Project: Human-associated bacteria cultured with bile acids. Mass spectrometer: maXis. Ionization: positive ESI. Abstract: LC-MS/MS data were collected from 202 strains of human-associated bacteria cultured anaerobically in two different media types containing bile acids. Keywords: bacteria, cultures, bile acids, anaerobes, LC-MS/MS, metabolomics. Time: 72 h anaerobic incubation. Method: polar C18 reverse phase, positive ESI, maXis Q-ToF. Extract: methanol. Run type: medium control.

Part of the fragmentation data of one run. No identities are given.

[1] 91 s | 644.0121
147.077[137]|152.060[147]|201.122[123]|230.113[164]|294.125[140]|301.123[118]|301.154[121]|315.210[147]|320.099[133]|366.132[133]|372.663[149]|422.214[137]|433.220[121]|435.044[121]|457.208[180]|469.733[116]|486.219[175]|487.218[128]|510.522[116]|519.166[128]|531.151[118]|534.663[118]|541.600[118]|542.583[147]|583.655[118]|641.820[128]|642.333[254]|644.005[1000]

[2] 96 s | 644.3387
86.054[45]|86.096[81]|129.102[45]|143.080[59]|150.090[46]|159.096[45]|171.077[128]|171.116[44]|175.121[53]|228.139[60]|279.135[54]|299.098[42]|300.119[117]|304.163[52]|317.136[74]|333.136[50]|349.129[50]|417.199[46]|457.215[123]|458.214[99]|474.263[43]|488.508[42]|492.205[46]|512.214[58]|556.263[48]|620.236[45]|642.336[53]|644.334[1000]

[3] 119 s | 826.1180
146.061[33]|188.071[398]|189.074[52]|205.097[131]|540.011[34]|622.029[1000]|623.032[197]

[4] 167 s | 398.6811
86.098[117]|116.071[73]|120.083[86]|146.023[70]|183.151[124]|186.949[62]|188.072[84]|222.102[127]|237.168[71]|243.035[67]|245.102[59]|262.123[69]|275.130[118]|284.132[98]|284.825[67]|285.129[191]|286.135[78]|316.162[63]|317.143[241]|323.140[62]|324.130[74]|326.143[1000]|327.133[67]|340.142[81]|349.144[323]|350.156[87]|389.684[76]|398.681[108]

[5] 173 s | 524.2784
86.097[34]|98.061[32]|116.074[33]|120.082[45]|126.055[47]|171.149[558]|172.152[80]|195.111[44]|199.143[185]|200.148[54]|217.131[120]|245.116[97]|342.177[33]|360.685[36]|376.683[471]|377.186[150]|377.691[32]|395.152[35]|425.209[1000]|425.713[429]|426.213[136]|455.263[31]|508.240[140]|509.243[55]

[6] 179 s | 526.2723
86.095[82]|120.079[106]|155.082[243]|156.084[67]|171.150[109]|182.121[113]|183.151[96]|216.122[126]|217.135[275]|229.154[1000]|230.116[62]|230.156[155]|234.131[72]|245.128[315]|280.118[94]|313.157[121]|341.151[144]|343.168[302]|353.149[151]|361.177[163]|371.159[377]|371.209[87]|383.229[136]|384.233[94]|389.172[113]|399.199[324]|407.177[82]|425.209[154]

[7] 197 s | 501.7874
86.096[234]|120.082[121]|127.089[224]|136.074[325]|155.083[206]|183.148[181]|185.165[560]|186.169[147]|211.149[222]|213.162[455]|217.134[560]|229.154[1000]|230.157[361]|235.141[105]|245.128[108]|246.139[203]|253.129[119]|261.123[217]|268.161[119]|284.137[144]|286.175[249]|307.023[114]|310.215[105]|383.231[380]|384.228[187]|399.202[131]|408.185[110]|409.196[115]

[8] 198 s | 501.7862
86.096[272]|120.080[250]|127.085[173]|136.075[475]|137.077[118]|155.081[411]|156.082[70]|183.150[181]|185.165[673]|186.164[107]|213.160[214]|217.133[235]|229.154[1000]|230.158[154]|233.131[134]|245.131[429]|252.136[114]|261.127[188]|268.164[100]|286.178[324]|291.157[86]|337.223[90]|342.178[74]|376.222[102]|383.230[780]|388.186[69]|399.202[159]|408.199[100]

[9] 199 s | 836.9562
86.095[372]|121.084[191]|136.076[194]|155.081[210]|187.110[391]|201.123[183]|211.142[199]|229.153[238]|230.115[584]|235.109[197]|245.129[213]|283.148[199]|331.167[221]|332.162[314]|344.181[1000]|345.182[339]|357.184[186]|361.187[246]|376.192[183]|386.167[224]|395.265[213]|453.215[199]|476.243[235]|512.740[210]|627.356[180]|664.294[197]|725.420[208]|827.171[180]

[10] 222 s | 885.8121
101.070[163]|143.127[134]|165.102[134]|173.129[333]|201.123[268]|226.123[640]|227.109[161]|340.159[597]|344.185[1000]|345.192[216]|444.736[177]|453.245[422]|454.251[195]|583.348[136]|635.352[136]|653.367[375]|676.849[165]|753.952[132]|759.412[142]|816.773[372]|817.096[360]|817.425[342]|817.637[136]|817.779[381]|818.094[185]|820.398[142]|858.447[138]|883.811[282]

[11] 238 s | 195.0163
82.980[57]|83.061[86]|84.941[71]|100.076[59]|106.071[64]|107.048[826]|111.985[59]|112.989[66]|114.959[100]|119.950[54]|121.967[69]|123.969[59]|131.001[57]|134.929[76]|135.044[1000]|136.050[178]|149.009[90]|149.104[97]|154.075[119]|162.907[36]|165.905[57]|177.018[55]

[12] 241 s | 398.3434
82.981[40]|98.096[49]|115.960[44]|148.012[62]|149.012[62]|154.930[59]|156.978[40]|157.095[37]|190.958[40]|219.952[58]|224.936[60]|225.940[55]|232.927[39]|236.922[42]|238.963[37]|247.854[43]|247.991[44]|253.132[65]|276.887[64]|307.075[50]|321.326[39]|324.861[45]|329.961[60]|331.955[53]|346.954[53]|352.028[53]|373.968[87]|398.340[1000]

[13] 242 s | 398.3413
115.959[71]|117.957[49]|133.970[58]|149.012[56]|168.971[58]|184.962[64]|187.950[65]|200.850[44]|206.923[55]|212.948[53]|214.922[78]|242.867[49]|247.057[65]|253.106[43]|288.879[59]|292.903[50]|293.023[64]|294.833[46]|294.904[59]|301.244[92]|308.930[50]|318.921[58]|319.108[90]|328.925[59]|351.954[68]|384.225[59]|395.963[77]|398.339[1000]

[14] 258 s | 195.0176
98.063[57]|106.981[37]|107.049[387]|108.995[46]|109.928[55]|114.916[42]|119.965[48]|123.017[55]|135.045[1000]|136.095[84]|149.105[72]|154.075[112]|169.135[58]|174.969[41]|176.109[43]|178.917[44]|186.944[38]

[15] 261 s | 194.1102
84.960[83]|90.901[64]|96.048[69]|107.048[465]|113.074[96]|122.089[71]|131.001[84]|133.953[64]|135.013[61]|135.044[1000]|136.049[143]|137.050[73]|146.982[83]|149.009[56]|154.073[73]|166.089[44]|167.014[81]|176.065[57]

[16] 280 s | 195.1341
78.996[38]|90.950[33]|91.051[96]|94.942[36]|95.055[58]|98.059[51]|100.024[57]|107.049[495]|108.053[44]|109.093[42]|110.972[38]|126.936[33]|132.930[40]|135.013[38]|135.044[1000]|135.942[55]|136.046[135]|143.948[50]|147.083[57]|151.080[46]|154.078[32]|189.044[47]|193.164[39]

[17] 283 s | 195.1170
84.959[131]|92.045[44]|95.047[82]|98.057[57]|100.078[80]|106.067[49]|107.049[846]|111.980[77]|112.990[52]|113.096[68]|116.963[65]|121.058[57]|135.044[1000]|136.962[71]|148.023[61]|152.087[41]|154.084[74]|154.939[129]|155.034[71]|173.049[55]

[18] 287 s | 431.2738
90.976[78]|121.100[74]|149.008[102]|149.053[74]|166.979[60]|188.892[102]|197.099[104]|206.920[76]|212.008[84]|214.917[68]|232.966[64]|233.113[88]|236.937[74]|256.089[62]|287.915[66]|287.963[112]|294.871[64]|298.908[72]|305.131[64]|332.191[64]|340.837[68]|366.245[96]|372.844[62]|377.864[78]|378.757[70]|400.092[72]|429.258[94]|431.275[1000]

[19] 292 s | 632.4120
245.153[30]|337.253[52]|355.264[1000]|356.267[312]|357.271[38]|373.275[206]|374.276[58]|410.260[34]|419.264[35]|431.276[87]|447.243[157]|448.246[55]|465.252[279]|466.256[63]|483.263[56]

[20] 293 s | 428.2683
213.164[32]|245.154[45]|337.255[54]|355.264[1000]|356.267[273]|357.271[40]|373.273[56]|411.218[48]

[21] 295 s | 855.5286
90.977[38]|181.106[36]|355.261[104]|356.272[59]|373.282[36]|430.250[47]|432.276[50]|447.245[419]|448.253[71]|453.256[135]|456.221[38]|465.257[480]|466.249[144]|467.264[68]|481.197[40]|483.260[92]|484.275[49]|485.277[42]|605.839[49]|606.277[35]|606.856[35]|624.375[32]|651.392[60]|651.878[100]|715.884[46]|720.338[33]|748.321[44]|855.532[1000]

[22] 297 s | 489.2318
80.948[456]|82.945[150]|107.088[100]|200.992[98]|229.151[104]|316.141[150]|323.127[112]|339.157[94]|353.070[108]|361.119[98]|366.126[92]|411.230[148]|429.233[546]|431.276[438]|432.278[223]|433.234[115]|447.171[144]|447.242[1000]|448.242[219]|449.276[206]|453.258[606]|454.264[150]|456.249[125]|465.166[96]|465.251[779]|466.257[233]|483.255[150]|489.238[190]

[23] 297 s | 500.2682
123.117[53]|140.120[60]|158.965[43]|159.116[42]|193.083[69]|238.179[38]|241.186[38]|331.165[56]|337.094[39]|349.180[49]|352.047[37]|355.072[48]|355.260[120]|366.928[39]|394.963[48]|407.217[48]|414.170[44]|435.245[155]|438.239[39]|445.226[52]|447.252[57]|453.258[1000]|454.262[278]|455.263[64]|456.752[45]|457.232[57]|471.267[184]|483.281[48]

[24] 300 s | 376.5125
81.068[47]|96.090[45]|107.086[61]|145.100[62]|149.012[96]|150.141[56]|162.137[72]|173.127[50]|174.140[68]|186.131[59]|195.136[143]|200.151[79]|209.136[70]|213.165[45]|216.185[49]|221.154[72]|225.171[54]|237.166[112]|239.180[67]|245.150[104]|246.154[61]|254.200[54]|255.206[86]|268.138[51]|272.878[47]|355.260[120]|356.264[1000]|357.270[295]

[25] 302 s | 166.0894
81.943[50]|82.981[65]|84.960[1000]|85.966[70]|100.041[97]|102.970[171]|103.054[78]|105.040[67]|109.050[50]|112.993[105]|120.079[263]|120.986[124]|122.088[70]|124.088[164]|125.991[70]|153.019[46]|164.081[69]

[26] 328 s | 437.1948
90.977[109]|113.017[71]|120.081[129]|128.954[102]|166.938[145]|183.122[95]|204.890[112]|206.078[100]|211.061[100]|232.927[69]|248.915[88]|250.888[79]|255.138[119]|258.848[88]|259.904[129]|269.103[141]|294.905[183]|300.199[117]|321.962[155]|352.852[50]|374.892[93]|378.971[109]|386.048[55]|421.030[71]|437.195[1000]

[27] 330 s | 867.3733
84.080[102]|107.964[97]|153.022[80]|197.122[82]|204.907[104]|216.925[119]|251.127[109]|257.055[104]|301.907[90]|304.903[119]|319.851[112]|320.902[85]|330.849[87]|402.919[75]|431.782[102]|437.192[182]|453.165[1000]|454.128[159]|454.168[560]|455.175[299]|457.169[107]|476.857[67]|534.807[92]|574.359[122]|600.781[114]|731.873[109]|751.398[70]|823.909[72]

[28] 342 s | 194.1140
88.021[105]|98.054[110]|100.992[67]|105.066[199]|107.050[440]|108.053[209]|112.991[75]|116.030[130]|124.088[69]|131.003[89]|133.074[45]|135.044[1000]|136.052[164]|136.857[47]|148.898[69]|175.082[65]

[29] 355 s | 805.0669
357.279[39]|415.282[1000]|416.286[212]|433.293[151]|434.297[34]|608.420[32]

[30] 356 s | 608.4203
135.116[33]|339.269[56]|357.279[1000]|358.283[275]|359.286[53]|412.275[50]|421.275[33]|431.249[128]|432.248[43]|449.261[203]|450.265[50]|467.270[98]

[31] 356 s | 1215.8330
431.259[47]|437.263[54]|823.540[1000]|824.543[509]|825.545[143]|826.549[30]|829.556[103]

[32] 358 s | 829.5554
415.284[82]|416.285[41]|437.194[194]|437.264[1000]|438.195[58]|438.265[325]|439.278[65]|440.272[37]|619.913[30]|757.508[52]|829.552[47]

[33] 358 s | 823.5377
149.130[52]|221.154[67]|393.954[61]|413.138[56]|415.278[116]|416.282[61]|431.277[207]|432.261[144]|432.302[75]|433.006[51]|437.188[132]|437.261[341]|439.278[61]|449.257[553]|450.257[156]|465.257[72]|467.268[415]|468.267[59]|470.265[77]|513.249[72]|541.828[56]|618.901[85]|627.397[72]|627.894[62]|669.169[51]|762.218[75]|796.225[64]|823.541[1000]

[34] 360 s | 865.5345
80.950[67]|131.004[60]|213.879[62]|260.978[59]|261.184[67]|336.949[62]|431.255[101]|437.258[218]|438.275[121]|473.240[1000]|473.318[75]|474.237[280]|475.237[196]|476.264[97]|478.294[59]|567.226[59]|573.647[64]|578.214[84]|601.300[62]|613.410[57]|618.383[65]|621.378[74]|672.405[69]|731.020[69]|774.956[74]|822.992[87]|829.404[70]|829.540[95]

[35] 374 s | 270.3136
85.099[90]|90.055[72]|102.125[179]|148.078[105]|178.939[110]|179.083[72]|186.223[538]|207.142[110]|228.150[78]|254.242[83]|267.111[61]|270.316[1000]

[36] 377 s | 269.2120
102.129[393]|105.045[322]|111.080[491]|114.086[322]|119.084[286]|121.102[286]|133.060[312]|145.094[322]|165.126[348]|172.091[482]|186.220[1000]|187.224[312]|202.897[286]|204.124[357]|222.140[625]

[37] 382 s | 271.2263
95.084[532]|102.126[479]|109.063[489]|119.084[404]|150.057[319]|155.086[596]|186.223[1000]|188.127[798]|189.107[277]|254.095[351]|269.144[521]

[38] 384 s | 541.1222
123.944[51]|158.964[66]|167.057[54]|174.953[63]|175.040[42]|184.883[69]|185.894[46]|200.950[175]|249.148[76]|270.977[72]|282.049[54]|283.043[60]|301.066[37]|336.935[57]|345.970[69]|346.989[31]|358.838[55]|359.019[51]|361.030[40]|387.188[42]|410.210[54]|417.054[73]|485.277[69]|533.057[43]|538.522[48]|541.121[1000]

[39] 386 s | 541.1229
86.097[52]|123.114[56]|147.068[82]|184.889[80]|200.953[266]|219.080[69]|239.094[71]|270.872[56]|283.050[61]|285.136[71]|286.834[61]|294.946[71]|299.045[54]|302.177[100]|307.015[102]|311.296[76]|344.977[74]|359.997[78]|405.061[54]|432.238[69]|512.453[84]|538.323[93]|539.216[67]|539.365[65]|541.119[1000]

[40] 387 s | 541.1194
90.976[61]|120.991[82]|129.990[60]|132.963[58]|145.002[43]|147.066[66]|176.975[63]|200.953[362]|204.003[68]|224.885[134]|225.057[70]|275.102[53]|282.047[48]|284.308[111]|299.059[173]|326.037[68]|336.927[104]|342.017[48]|346.982[77]|356.858[56]|357.892[53]|361.140[49]|472.488[39]|485.257[54]|538.286[95]|539.313[61]|541.117[1000]

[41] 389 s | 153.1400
94.076[58]|96.080[177]|98.084[46]|111.090[106]|125.106[58]|126.061[66]|127.118[87]|136.077[50]|153.139[1000]

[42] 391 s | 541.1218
126.018[38]|128.952[80]|149.045[40]|182.891[31]|184.890[55]|185.118[29]|193.090[39]|200.955[308]|201.955[33]|227.041[37]|237.988[41]|262.922[31]|264.143[32]|282.053[48]|283.051[29]|284.024[31]|284.291[36]|288.082[28]|300.073[27]|358.070[25]|402.176[32]|450.032[44]|503.326[30]|524.275[35]|538.250[27]|538.373[38]|539.314[63]|541.119[1000]

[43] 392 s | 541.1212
90.978[27]|114.094[34]|123.079[23]|135.001[42]|136.908[20]|139.072[33]|151.039[54]|158.966[37]|166.114[23]|197.076[27]|200.002[21]|200.953[236]|239.088[27]|252.881[47]|256.258[46]|282.907[24]|283.029[27]|283.257[23]|299.066[57]|301.054[37]|344.017[31]|360.019[27]|375.226[34]|378.988[21]|417.053[26]|424.286[24]|538.304[26]|541.120[1000]

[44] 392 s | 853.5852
98.987[141]|128.953[89]|158.961[93]|174.953[89]|184.880[79]|226.952[184]|242.961[84]|253.968[105]|261.078[77]|310.931[86]|320.886[93]|336.922[91]|352.828[141]|378.911[230]|430.835[77]|444.955[105]|446.904[110]|462.945[112]|478.866[77]|503.469[93]|514.891[172]|538.179[77]|546.957[81]|566.175[93]|619.007[134]|811.944[93]|820.264[79]|853.587[1000]

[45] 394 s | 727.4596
134.026[90]|158.965[78]|166.911[65]|182.893[69]|183.062[71]|184.886[55]|221.108[88]|312.324[71]|320.996[88]|337.266[80]|352.893[55]|364.238[42]|388.842[50]|437.196[48]|455.206[69]|465.731[50]|521.252[69]|521.279[74]|543.476[50]|546.195[50]|563.126[61]|612.220[50]|632.799[84]|663.393[90]|685.022[65]|724.413[76]|725.341[59]|727.466[1000]

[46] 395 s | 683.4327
162.035[66]|216.932[61]|235.171[47]|237.109[47]|239.030[47]|253.025[49]|265.149[59]|270.098[78]|280.898[71]|293.170[49]|295.187[58]|297.146[39]|333.114[39]|345.231[46]|355.068[80]|367.189[54]|412.832[49]|415.300[62]|423.183[49]|442.851[55]|489.811[42]|517.272[37]|553.117[42]|557.305[111]|572.729[46]|599.098[39]|639.261[53]|683.438[1000]

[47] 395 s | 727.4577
90.976[130]|106.965[48]|200.956[44]|213.170[36]|216.922[50]|226.948[53]|233.227[50]|237.111[36]|252.880[80]|253.999[39]|277.064[48]|310.928[47]|320.862[176]|324.971[74]|353.837[56]|390.922[67]|436.878[56]|540.962[39]|543.223[50]|545.206[42]|592.286[68]|624.848[76]|643.358[45]|669.981[57]|685.286[70]|691.433[42]|724.344[41]|727.455[1000]

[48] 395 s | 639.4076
121.100[45]|128.954[32]|158.963[56]|200.952[35]|242.842[56]|244.837[54]|249.143[71]|254.909[96]|254.992[57]|284.812[32]|299.019[50]|319.869[35]|326.814[35]|363.872[36]|373.223[42]|377.890[84]|413.155[62]|472.903[62]|479.783[33]|488.854[84]|497.015[38]|537.006[50]|582.412[63]|601.081[32]|636.417[107]|636.950[33]|639.412[1000]

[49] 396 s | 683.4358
80.949[58]|200.975[36]|209.996[59]|214.104[44]|226.948[44]|229.155[58]|277.979[44]|280.155[53]|297.079[50]|298.916[45]|313.200[61]|341.014[69]|345.245[77]|345.299[67]|346.786[37]|412.997[53]|441.271[45]|462.896[37]|471.271[36]|478.207[45]|565.346[48]|579.177[46]|597.320[59]|598.872[46]|614.425[49]|667.879[46]|679.465[94]|683.434[1000]

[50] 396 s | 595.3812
124.081[41]|128.955[76]|158.979[59]|169.086[41]|184.888[161]|186.094[47]|190.923[45]|199.096[47]|200.954[42]|212.926[67]|216.937[64]|219.139[43]|231.991[43]|252.875[117]|254.972[50]|302.858[48]|312.312[47]|320.864[60]|388.845[62]|429.153[39]|429.278[42]|467.215[47]|509.272[67]|524.489[46]|526.243[52]|592.410[64]|592.865[59]|595.387[1000]

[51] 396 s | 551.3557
113.076[49]|116.071[71]|156.075[74]|157.079[53]|184.885[58]|199.093[90]|217.064[36]|237.114[66]|242.833[63]|244.086[41]|247.175[53]|264.927[55]|265.253[61]|280.890[58]|319.180[64]|323.875[55]|345.241[58]|351.249[36]|377.193[68]|381.150[46]|415.283[66]|425.236[63]|494.206[74]|506.227[94]|507.256[49]|548.581[63]|551.350[1000]
